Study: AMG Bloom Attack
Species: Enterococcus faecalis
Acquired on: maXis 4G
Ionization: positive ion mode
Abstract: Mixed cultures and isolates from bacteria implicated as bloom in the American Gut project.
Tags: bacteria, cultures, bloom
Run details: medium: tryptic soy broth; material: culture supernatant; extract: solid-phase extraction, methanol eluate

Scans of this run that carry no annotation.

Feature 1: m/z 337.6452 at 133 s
84.0669,45%
86.0824,8%
91.0380,3%
101.0908,3%
110.0540,5%
116.0516,100%
117.0545,6%
119.0289,4%
120.0608,10%
129.0810,25%
136.0536,44%
137.0562,3%
155.0932,4%
172.1154,4%
181.1051,11%
182.1009,4%
183.0841,3%
183.1200,7%
200.1062,4%
233.0931,9%
244.1287,6%
247.1051,3%
261.0831,7%
271.1694,4%
281.1554,8%
282.1399,5%
299.1615,33%
300.1650,5%

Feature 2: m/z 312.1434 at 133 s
82.0388,3%
83.0465,7%
83.0714,3%
84.0672,7%
86.0816,7%
96.0657,2%
108.0626,3%
110.0541,5%
110.0780,5%
112.0707,2%
120.0626,8%
122.0773,20%
129.0807,5%
139.1008,100%
140.1036,8%
153.0759,3%
167.0919,63%
168.0953,6%
183.0967,3%
195.0457,2%
195.0826,91%
196.0853,12%
200.1197,3%
201.0903,4%
255.0693,2%
272.0919,8%
284.1534,10%
285.1560,2%

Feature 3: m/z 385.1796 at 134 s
84.0298,3%
86.0807,26%
110.0520,10%
116.0500,3%
127.0645,69%
128.0670,3%
155.0546,100%
156.0573,7%
169.1045,4%
171.0829,4%
183.1178,4%
211.1074,4%
215.1025,94%
216.1055,8%
217.0842,3%
231.1321,6%
240.1297,26%
268.1197,40%
269.1211,5%
272.1140,36%
273.1178,3%
286.1271,3%
315.0981,3%
328.1668,5%
339.1824,5%
363.1165,5%
367.1731,4%
385.1792,26%

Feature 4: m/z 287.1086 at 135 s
112.0655,12%
113.0491,3%
116.0486,100%
117.0517,5%
120.0580,13%
127.0628,11%
140.0562,2%
142.0711,43%
155.0530,6%
156.0656,7%
157.0793,5%
169.0772,10%
186.1006,17%
197.0674,6%
214.0906,70%
215.0932,6%
217.0939,3%

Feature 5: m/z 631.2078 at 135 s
112.0658,4%
120.0583,2%
129.0780,4%
130.0260,1%
140.0559,2%
147.0493,5%
157.0795,2%
183.0906,11%
185.0585,2%
200.1142,3%
212.0645,2%
213.0490,5%
227.0718,10%
229.1128,13%
230.1159,2%
240.0902,2%
244.0849,12%
245.0869,2%
255.0628,11%
256.0644,1%
272.0861,12%
341.1205,2%
358.0884,3%
375.1122,3%
391.1256,1%
518.1457,3%
614.1870,2%
631.2086,100%

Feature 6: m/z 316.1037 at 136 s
84.0266,63%
84.0629,43%
86.0793,28%
102.0339,20%
104.0313,19%
110.0478,9%
112.0648,18%
115.0635,13%
116.0477,10%
120.0560,43%
129.0759,100%
130.0236,61%
130.0784,11%
147.0465,16%
183.0842,17%
188.0559,13%
195.0400,10%
200.1121,25%
213.0446,12%
222.0804,20%
227.0656,8%
229.1082,29%
240.0905,26%
244.0825,13%
272.0831,97%
273.0841,13%
292.1030,9%
304.1044,15%

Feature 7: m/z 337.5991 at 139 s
84.0233,8%
84.0592,5%
86.0742,6%
104.0275,3%
110.0441,3%
115.0582,3%
120.0523,7%
129.0722,5%
130.0182,17%
136.0424,10%
143.0834,76%
144.0864,4%
147.0412,17%
166.0535,2%
171.0718,17%
175.0770,2%
202.0702,2%
227.0485,15%
229.1015,6%
233.0730,18%
234.0768,2%
244.0709,100%
245.0735,13%
261.0610,15%
262.0658,2%
268.1025,5%
272.0681,3%

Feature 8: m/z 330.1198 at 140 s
84.0588,6%
86.0739,48%
104.0259,19%
116.0379,5%
118.0581,7%
120.0509,6%
128.0742,100%
129.0739,8%
130.0338,5%
139.0881,5%
157.0933,10%
167.0759,7%
171.1064,6%
173.0864,13%
175.0462,6%
175.0591,6%
183.1043,5%
185.0830,9%
185.1188,32%
195.0637,11%
201.0729,6%
213.0694,36%
213.1057,17%
217.0633,30%
217.0979,5%
244.1055,13%
284.1236,7%
330.1184,21%

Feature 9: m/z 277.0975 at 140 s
84.0209,44%
84.0576,14%
86.0729,79%
87.0750,7%
98.0331,7%
101.0428,8%
102.0269,8%
115.0554,10%
120.0491,5%
126.0211,6%
130.0148,61%
136.0376,15%
137.0333,5%
147.0367,30%
169.0883,23%
183.1002,38%
184.1008,7%
190.0894,10%
197.0770,19%
197.1117,5%
198.0786,5%
211.0873,100%
212.0894,12%
215.0812,5%
227.0416,34%
244.0643,69%
245.0684,10%
249.0890,4%

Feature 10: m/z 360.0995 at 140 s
84.0218,2%
84.0561,4%
86.0722,13%
104.0251,19%
110.0408,3%
116.0391,13%
120.0483,6%
129.0676,6%
132.0660,3%
141.0632,2%
155.0781,3%
181.0495,3%
200.0861,23%
201.0520,11%
201.0885,3%
217.0759,17%
218.0761,3%
228.0737,6%
229.0402,12%
229.0940,100%
230.0973,11%
244.0985,2%
245.0644,15%
246.0669,3%
263.0681,6%
325.0861,2%
360.0993,30%

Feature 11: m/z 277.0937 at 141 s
84.0205,3%
86.0719,11%
103.0243,4%
120.0465,100%
121.0508,7%
130.0109,6%
132.0635,4%
136.0363,3%
147.0354,3%
169.0884,2%
183.1001,4%
190.0871,2%
211.0847,11%
227.0415,2%
244.0613,8%

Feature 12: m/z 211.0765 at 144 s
86.0679,13%
87.0710,1%
98.0277,4%
114.0540,4%
127.0467,1%
137.0271,1%
138.0822,5%
153.0163,1%
154.0237,11%
155.0283,2%
155.1035,3%
166.0689,1%
183.0899,10%
184.0935,1%
194.0542,1%
211.0762,100%
